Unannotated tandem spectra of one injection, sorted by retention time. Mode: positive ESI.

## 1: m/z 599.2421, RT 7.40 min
311.114 999
287.136 372
227.120 266
253.093 227
406.230 168
312.118 163
270.136 157
436.197 153
506.423 141
544.440 139
260.107 133
143.011 131
365.048 131
207.050 123
597.400 116
475.171 114
475.866 112
117.093 104
271.109 104
343.128 104
409.909 104
503.869 102
419.930 100
310.229 96
417.897 96
272.114 94
515.212 94
401.166 92

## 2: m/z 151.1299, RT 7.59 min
135.104 999
134.097 439
136.108 271
151.130 244
120.080 198
118.075 38
105.058 35
135.136 35
115.054 34
133.924 31
132.005 31
103.056 29
133.096 29
94.065 28
119.072 28
135.935 27
117.056 26
122.091 26
126.989 25
145.995 25
108.080 24
134.044 24
122.017 22
137.114 22
137.943 22
118.931 21
137.130 21

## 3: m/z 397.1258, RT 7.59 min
204.087 999
206.087 271
128.144 243
205.094 241
130.069 228
346.998 194
172.113 190
238.074 150
298.078 134
207.082 130
215.985 122
360.427 119
377.012 119
192.038 117
355.667 117
149.014 115
355.994 115
387.075 115
288.940 109
313.920 107
361.127 107
134.999 105
368.658 105
397.120 105
214.921 103
335.225 103
366.997 102
162.043 98

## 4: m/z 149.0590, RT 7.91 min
135.103 999
134.095 304
120.080 115
149.060 63
136.105 57
128.016 38
109.919 35
135.078 31
104.006 30
124.015 30
58.070 29
106.002 29
91.055 27
118.060 27
123.033 26
106.066 26
122.094 26
132.003 25
103.052 25
105.066 25
121.085 24
107.071 24
122.057 24
109.084 23
133.084 22
131.072 21

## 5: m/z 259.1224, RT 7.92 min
259.121 999
243.089 195
242.092 180
257.107 173
130.063 161
167.071 138
217.091 132
241.181 107
140.049 105
181.092 103
149.135 95
226.094 93
231.098 93
246.970 93
257.263 92
166.063 90
215.089 90
130.931 88
142.061 88
243.138 88
155.140 87
145.123 83
256.095 83
168.069 80
98.057 75
165.065 75
133.928 72
164.967 72

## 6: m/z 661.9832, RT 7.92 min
341.125 999
281.104 410
259.120 348
342.128 304
341.209 134
343.221 119
610.783 83
618.180 77
659.967 70
617.173 66
260.129 62
640.988 62
629.177 59
395.171 57
263.938 54
617.352 54
657.978 54
565.892 52
282.101 51
406.948 51
474.555 51
244.089 50
605.140 50
342.212 47
343.124 46
392.064 46
497.128 46
650.013 46

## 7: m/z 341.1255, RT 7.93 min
259.122 999
341.126 653
281.104 499
260.122 200
166.068 176
258.109 120
244.099 101
243.095 90
282.105 72
324.233 70
265.132 67
211.104 65
339.223 65
300.119 63
257.105 62
275.114 61
300.091 59
309.941 59
149.009 57
130.060 56
299.061 56
121.030 55
259.918 55
261.129 55
215.091 54
233.045 54
339.271 53
242.199 52

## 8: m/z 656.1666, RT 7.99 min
616.175 999
617.178 435
557.161 227
558.167 111
618.179 70
559.172 45
615.187 44
614.179 41

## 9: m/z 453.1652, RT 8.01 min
453.163 999
246.990 195
311.105 156
283.024 143
325.165 138
186.051 132
106.908 130
199.154 130
341.237 130
383.021 130
256.270 121
282.027 119
243.175 114
323.222 112
376.877 112
439.078 112
195.926 108
350.138 108
406.988 105
268.265 103
300.943 101
451.075 101
251.075 99
298.043 97
441.007 92
95.017 90
300.033 90
304.927 88

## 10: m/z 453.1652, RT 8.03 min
453.165 999
298.035 468
246.991 210
182.042 159
282.027 151
280.029 145
433.028 145
345.062 138
212.010 120
223.975 116
369.063 114
388.000 114
374.123 112
189.974 111
409.917 111
433.338 111
300.036 107
377.116 103
109.100 101
173.002 101
432.249 101
269.875 99
290.095 99
108.904 97
155.015 97
293.164 97
139.131 95
209.160 95

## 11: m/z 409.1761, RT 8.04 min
409.176 999
212.015 538
214.011 417
254.062 415
179.971 332
171.970 321
222.008 212
224.012 194
256.063 194
234.929 146
255.065 146
295.089 146
378.188 133
169.971 129
277.924 129
365.196 127
366.178 125
234.058 123
407.169 123
380.094 121
284.032 119
381.069 119
164.944 115
388.280 115
258.147 113
404.911 113
407.294 113
123.079 111

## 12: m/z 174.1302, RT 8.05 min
174.131 999
132.002 171
118.069 130
118.987 104
132.084 100
141.959 100
131.088 99
133.011 88
155.005 88
100.994 82
158.018 82
136.928 56
143.052 40

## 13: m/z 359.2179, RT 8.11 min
359.219 999
357.197 150
345.650 99
144.065 97
320.171 97
271.050 96
203.912 93
223.909 90
254.931 88
233.147 85
244.048 85
341.070 85
320.873 80
247.935 78
259.097 78
227.113 77
333.181 77
285.218 75
319.986 74
328.999 72
203.151 71
154.063 66
346.080 66
349.960 65
321.333 59
234.737 57
179.041 56
240.891 56

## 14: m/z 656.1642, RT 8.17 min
616.177 999
617.180 567
614.188 130
618.177 130
557.162 71
615.187 67
558.163 60
634.178 53
635.187 33
656.168 33
506.907 28
592.187 26
594.014 26
226.035 25
341.169 25
569.658 24
540.334 24
619.172 23
337.968 23
413.256 23
324.233 23
397.140 22
507.131 22
373.042 21
331.186 21
343.209 21
621.045 21
345.099 20

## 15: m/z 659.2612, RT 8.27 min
341.126 999
616.174 978
617.177 463
557.160 260
342.129 227
558.163 150
618.179 140
337.989 77
498.167 63
619.185 60
343.127 58
617.047 55
337.116 50
451.332 50
598.157 47
325.937 42
497.013 40
642.601 40
340.195 38
560.141 38
342.225 37
487.308 37
543.136 37
626.235 37
571.835 36
538.993 36
616.260 36
617.011 36

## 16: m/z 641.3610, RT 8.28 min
641.365 999
341.122 444
581.955 254
558.884 231
346.861 228
324.283 219
426.053 212
465.332 212
484.339 212
528.789 209
380.447 197
505.192 193
464.885 190
199.026 187
327.239 181
512.807 181
563.051 181
321.172 168
470.118 168
626.972 168
518.873 165
575.802 165
183.047 162
440.878 162
494.806 162
543.893 162
600.903 162
587.605 159

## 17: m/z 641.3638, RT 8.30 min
641.360 999
622.039 271
168.109 218
323.248 215
188.103 211
305.142 208
443.183 208
226.077 201
465.326 194
410.155 191
343.176 188
341.123 184
586.091 184
329.212 178
343.102 178
446.819 178
552.803 174
452.910 171
498.820 171
217.030 168
342.137 168
540.001 168
603.203 161
511.906 158
321.240 154
199.017 151
325.241 144
337.174 141

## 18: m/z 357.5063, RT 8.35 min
247.177 999
189.131 918
227.083 878
173.133 864
310.309 851
245.942 810
340.005 810
136.118 783
295.229 756
187.149 743
207.933 729
233.978 729
135.078 716
291.055 716
249.079 702
271.122 702
331.961 702
111.015 675
201.930 675
249.177 662
221.918 648
235.891 648
300.102 648
314.665 648
315.028 648
355.277 648
203.174 635
215.175 635

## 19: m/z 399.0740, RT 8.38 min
399.076 999
160.990 782
178.999 554
197.011 436
105.036 363
215.025 318
149.060 301
337.100 253
368.020 225
346.999 211
184.074 208
360.998 208
251.088 205
367.013 200
334.938 197
168.002 194
180.004 189
330.104 189
391.973 186
275.072 183
129.068 177
183.947 177
356.986 175
368.990 169
107.087 166
249.038 166
349.997 166
262.917 160

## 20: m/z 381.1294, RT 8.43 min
381.128 999
322.076 103
329.786 96
332.020 92
288.048 91
346.128 91
127.892 87
178.911 87
169.969 81
335.937 79
343.025 78
184.993 77
262.998 77
319.168 74
148.048 73
301.016 73
150.959 72
333.254 72
359.967 72
252.003 70
149.050 68
304.076 68
337.174 68
338.005 68
341.207 68
280.078 66
289.922 66
241.895 65

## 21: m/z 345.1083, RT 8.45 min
345.107 999
343.222 397
172.116 293
172.993 236
285.177 210
95.083 169
330.133 153
116.050 149
267.100 146
321.879 128
281.169 126
187.108 118
113.031 110
140.015 108
303.192 108
214.924 106
177.015 104
304.104 102
284.126 100
230.068 96
134.923 92
300.215 92
314.093 92
309.027 90
257.109 83
260.056 83
327.012 83
303.160 81

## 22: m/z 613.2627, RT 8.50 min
557.157 999
558.164 213
555.158 173
556.163 139
498.154 110
581.246 80
569.069 73
337.093 72
316.199 71
374.920 71
496.135 71
226.109 69
586.052 67
610.252 65
341.327 64
499.143 64
484.720 62
543.187 61
135.011 60
259.113 60
310.846 59
408.793 59
534.939 59
556.816 58
294.133 57
409.763 55
442.877 55
506.176 55

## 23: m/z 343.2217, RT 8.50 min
343.222 999
341.207 260
255.983 132
310.113 124
105.035 121
163.075 119
145.090 112
178.937 108
262.101 108
198.955 103
245.100 101
206.950 100
319.189 98
248.992 96
180.896 92
213.992 91
216.058 91
298.274 91
338.125 85
253.883 84
336.053 84
285.167 80
318.201 80
207.147 78
291.956 78
276.940 75
326.293 73
284.146 71

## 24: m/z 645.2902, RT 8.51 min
581.238 999
613.267 469
521.215 363
582.240 303
614.268 238
506.199 230
539.222 171
448.228 169
604.939 148
566.226 140
578.628 140
416.187 138
595.238 138
627.022 129
420.186 127
353.898 125
432.192 125
596.240 125
615.267 123
412.152 121
507.193 121
333.235 119
579.581 119
463.826 117
535.229 117
401.028 115
504.222 115
538.226 113

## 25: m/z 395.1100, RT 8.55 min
204.085 999
172.115 197
238.082 154
206.084 125
310.004 113
274.897 104
274.089 101
340.123 95
337.152 94
120.009 91
185.958 91
116.051 89
205.090 89
330.108 89
128.142 88
229.923 88
392.320 88
240.070 86
307.979 86
190.988 85
201.899 83
195.039 82
196.975 82
210.894 80
225.108 79
332.923 79
332.016 74
242.001 73

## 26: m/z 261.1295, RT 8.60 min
245.106 999
261.127 432
144.081 259
246.109 204
115.056 202
241.091 145
218.094 143
184.996 139
227.990 135
101.948 131
203.141 126
237.223 126
117.054 124
142.063 124
259.127 122
201.170 118
198.960 116
133.974 114
217.095 114
175.071 112
220.093 112
259.163 112
143.069 103
144.151 101
159.965 101
238.948 101
155.884 99
259.277 99

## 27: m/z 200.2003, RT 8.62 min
200.201 999
102.091 133
97.990 128
150.046 105
146.961 91
180.090 86
178.950 79
177.084 77
114.964 75
138.064 75
179.005 74
141.935 72
158.958 71
159.068 65
177.139 65
186.091 63
192.007 63
160.989 61
174.977 61
106.033 60
176.019 60
101.949 59
128.955 56
173.094 53
187.108 53
141.954 50
128.109 48
168.997 46

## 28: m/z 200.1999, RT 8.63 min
200.200 999
177.087 240
128.951 180
158.965 162
144.142 136
178.092 125
188.068 123
186.086 120
168.972 116
165.083 113
168.076 113
141.940 111
157.071 109
138.973 106
140.955 106
158.071 106
187.961 106
156.083 102
102.091 100
132.042 97
117.939 95
130.962 95
195.061 95
125.946 93
134.937 92
192.004 83
130.121 81
160.989 81

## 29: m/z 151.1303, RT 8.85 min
135.104 999
134.097 257
151.130 120
120.081 118
136.107 98
106.067 35
117.055 24
119.072 24

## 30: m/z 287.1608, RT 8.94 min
287.161 999
120.958 154
95.089 136
140.915 136
115.054 124
195.175 115
218.016 115
243.175 115
97.992 110
285.217 106
208.168 103
285.288 103
245.914 99
254.016 97
185.094 92
201.125 92
131.010 88
192.960 83
233.087 83
267.953 81
284.925 80
264.944 78
205.912 72
271.210 72
267.158 69
125.090 67
107.083 65
285.161 65

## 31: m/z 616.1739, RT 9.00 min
616.175 999
557.162 456
558.170 152
559.153 116
555.249 93
495.377 91
144.077 88
498.160 88
577.427 88
601.157 87
172.116 85
400.921 85
474.062 85
305.150 84
614.290 82
441.447 79
517.840 79
549.887 79
319.164 77
367.936 77
499.165 77
244.923 76
290.000 76
583.565 76
523.125 74
415.967 73
540.015 73
483.875 71

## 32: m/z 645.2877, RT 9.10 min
613.257 999
444.187 664
343.221 544
462.201 470
430.211 443
595.249 443
249.095 380
615.281 343
432.189 324
446.204 317
587.938 317
521.207 302
145.056 295
372.155 295
356.163 272
465.255 268
414.179 265
345.226 261
359.152 257
401.188 257
614.257 257
352.085 246
627.287 242
247.092 239
402.183 239
244.055 235
382.107 231
596.257 231

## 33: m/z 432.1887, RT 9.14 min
432.192 999
327.145 300
372.166 254
404.193 235
329.154 222
344.172 214
341.153 185
365.383 172
251.115 170
386.183 170
405.162 164
414.183 162
198.097 153
138.992 145
332.107 143
218.911 139
356.153 139
384.394 139
374.162 134
171.105 132
299.118 132
347.926 132
315.139 130
213.102 128
377.975 124
316.164 122
358.188 122
281.850 120

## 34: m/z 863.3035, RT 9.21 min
622.027 999
242.283 393
243.286 178
623.029 159
624.029 41
571.817 40
499.839 32
418.162 32
343.224 28
790.830 28
641.170 27
855.954 27
622.158 26
329.208 26
499.701 26
623.126 26
684.820 24
466.900 24
582.810 24
551.943 24
597.828 24
167.998 23
723.767 23
799.084 23
567.869 23
184.074 22
477.983 22
551.980 22

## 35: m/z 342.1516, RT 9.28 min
163.075 999
342.151 704
105.032 588
164.079 285
284.112 113
217.159 103
127.016 92
177.983 92
226.972 92
105.076 90
326.301 86
192.990 83
288.180 83
312.188 82
275.155 80
286.894 80
297.220 80
294.970 79
323.141 78
179.001 76
285.122 76
340.196 76
165.080 75
189.161 73
317.879 73
299.158 63
124.990 61
106.037 59

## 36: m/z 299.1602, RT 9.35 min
299.160 999
255.993 146
258.268 121
185.151 82
289.201 82
111.078 79
225.909 79
239.235 79
262.930 79
223.133 74
187.160 71
250.930 71
257.249 71
263.053 70
289.140 70
199.126 68
154.092 67
177.126 63
244.942 63
169.106 60
297.240 59
141.088 56
296.023 55
295.921 54
296.719 52
203.929 47
252.129 46
255.901 46

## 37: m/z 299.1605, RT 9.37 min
299.161 999
258.277 111
145.123 75
243.177 75
242.211 71
161.098 69
183.079 69
250.943 68
287.144 68
137.133 67
220.143 67
236.059 67
147.081 65
203.949 64
123.075 63
184.088 63
224.097 63
234.972 63
183.117 61
231.138 61
199.849 60
149.140 59
195.117 57
236.932 57
179.028 55
131.108 54
280.115 54
257.250 52

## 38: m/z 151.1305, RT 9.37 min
135.103 999
134.096 248
151.130 200
120.081 136
136.109 71
149.118 33
148.111 25

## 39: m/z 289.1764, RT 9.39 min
289.176 999
287.232 114
185.099 94
269.182 94
213.128 92
287.314 90
259.200 85
210.140 79
273.220 77
190.911 72
200.153 67
257.965 65
205.903 63
284.875 63
243.061 62
170.070 60
160.116 59
171.107 59
220.929 58
113.052 56
227.182 56
229.130 56
258.860 56
202.052 55
215.012 55
269.229 55
273.102 55
148.121 43

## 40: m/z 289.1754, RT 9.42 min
289.177 999
243.101 180
244.229 168
142.079 159
269.189 159
162.944 157
228.958 152
241.200 147
271.132 143
114.066 138
171.089 136
217.981 127
279.024 127
230.941 124
173.133 115
247.947 115
98.974 113
287.312 113
144.924 110
159.116 110
213.157 108
273.046 108
179.038 104
242.199 104
243.129 101
228.230 99
166.985 94
267.162 94

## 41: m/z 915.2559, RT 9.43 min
294.240 999
644.012 286
295.243 243
645.010 70
488.672 41
619.030 38
614.803 36
648.432 36
290.987 35
387.150 34
816.943 32
809.061 31
755.017 31
270.971 30
630.186 29
843.961 29
850.844 29
158.963 28
471.971 27
476.896 27
631.421 27
491.112 26
441.827 25
335.260 24
597.216 24
599.245 24
291.218 23
821.649 23

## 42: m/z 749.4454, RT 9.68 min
749.455 999
712.886 431
747.876 403
366.129 370
165.098 352
102.067 342
240.968 319
177.116 314
311.260 305
130.158 300
707.295 295
502.053 291
677.417 286
121.065 277
408.834 277
677.112 277
705.914 263
746.971 263
575.454 258
688.276 258
417.125 253
589.276 253
191.109 249
571.631 249
501.299 244
581.238 244
582.246 244
725.353 244

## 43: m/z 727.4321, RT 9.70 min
727.434 999
365.137 338
388.281 211
683.910 185
692.344 164
724.956 162
383.111 153
381.105 142
296.188 140
298.171 140
395.160 140
725.447 140
144.075 137
198.978 137
662.392 133
684.923 133
650.227 124
335.255 122
149.135 115
521.952 112
199.098 110
542.469 110
131.074 108
556.147 108
559.741 108
709.712 106
219.129 103
413.835 103

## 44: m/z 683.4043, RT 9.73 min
365.136 999
341.208 709
683.403 483
342.210 222
366.136 216
204.084 79
243.110 73
174.075 71
577.877 69
317.265 68
178.993 64
648.310 64
243.157 63
177.109 61
346.261 58
133.084 57
644.222 57
127.151 56
477.317 55
644.030 55
656.979 54
597.055 53
639.392 53
640.381 53
640.888 53
367.145 52
529.792 52
680.404 52

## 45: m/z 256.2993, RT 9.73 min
256.299 999
235.128 150
105.036 128
103.016 117
172.103 117
195.208 116
106.904 108
249.916 108
239.235 101
173.092 98
193.912 92
250.939 90
239.087 89
168.922 87
200.150 85
214.913 83
171.032 76
197.070 76
237.220 74
254.124 72
230.957 70
236.938 56

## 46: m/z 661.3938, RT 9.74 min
365.135 999
661.395 894
341.209 523
362.913 361
366.135 321
364.911 284
658.923 200
659.239 173
380.929 169
342.219 148
649.999 146
658.667 144
528.835 136
618.159 134
503.512 132
614.986 128
517.999 119
147.081 117
350.161 117
597.162 115
441.769 113
634.741 113
404.379 111
367.158 109
474.062 109
544.162 107
659.333 107
367.131 105

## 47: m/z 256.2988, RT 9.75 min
256.299 999
192.913 89
214.951 88
139.111 85
195.208 85
181.154 83
105.005 80
232.927 79
170.975 77
99.113 73
225.096 71
194.933 64
212.930 64
246.164 55

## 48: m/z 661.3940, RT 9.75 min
362.912 999
365.134 809
341.207 393
661.389 386
364.907 321
363.918 206
342.209 152
380.921 126
659.420 92
625.359 83
343.235 81
364.178 81
228.913 76
133.082 72
366.136 72
640.726 70
349.163 69
617.171 65
359.163 64
658.658 64
511.929 63
256.901 62
595.004 62
253.018 61
177.131 59
321.262 59
337.237 59
361.188 59

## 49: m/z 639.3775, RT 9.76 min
341.207 999
639.382 287
342.214 266
338.949 91
342.030 65
343.223 63
365.134 55
636.361 52
243.144 49
585.701 48
610.685 47
340.938 44
342.004 42
548.866 40
213.890 39
250.168 38
355.041 38
553.028 36
115.037 35
309.192 35
576.351 35
171.102 34
337.105 34
133.087 33
336.236 33
400.271 33
426.965 33
449.203 33

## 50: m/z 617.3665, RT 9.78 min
617.370 999
475.997 248
477.993 238
322.966 214
557.154 212
591.364 187
212.933 155
313.265 153
455.996 148
175.095 142
538.028 142
414.085 134
210.111 131
140.137 129
423.932 129
415.967 127
238.884 125
264.277 125
315.221 123
341.226 123
172.114 121
496.977 121
282.274 119
497.115 119
606.894 119
614.645 119
391.812 117
364.911 112

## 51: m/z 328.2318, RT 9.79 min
328.230 999
285.272 441
326.216 421
321.901 325
135.131 281
303.715 265
206.910 253
210.183 249
250.061 233
211.108 221
175.148 213
280.939 209
200.995 193
257.192 188
303.185 172
270.922 168
310.208 168
310.309 168
326.275 168
139.008 164
267.266 160
253.896 156
303.278 156
325.208 152
137.137 148
199.087 140
287.292 136
263.928 132

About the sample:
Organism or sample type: Streptococcus sp. C150
Acquired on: maXis
Sample: material: biofilm extract
Study: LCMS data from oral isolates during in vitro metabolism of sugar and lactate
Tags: oral bacteria
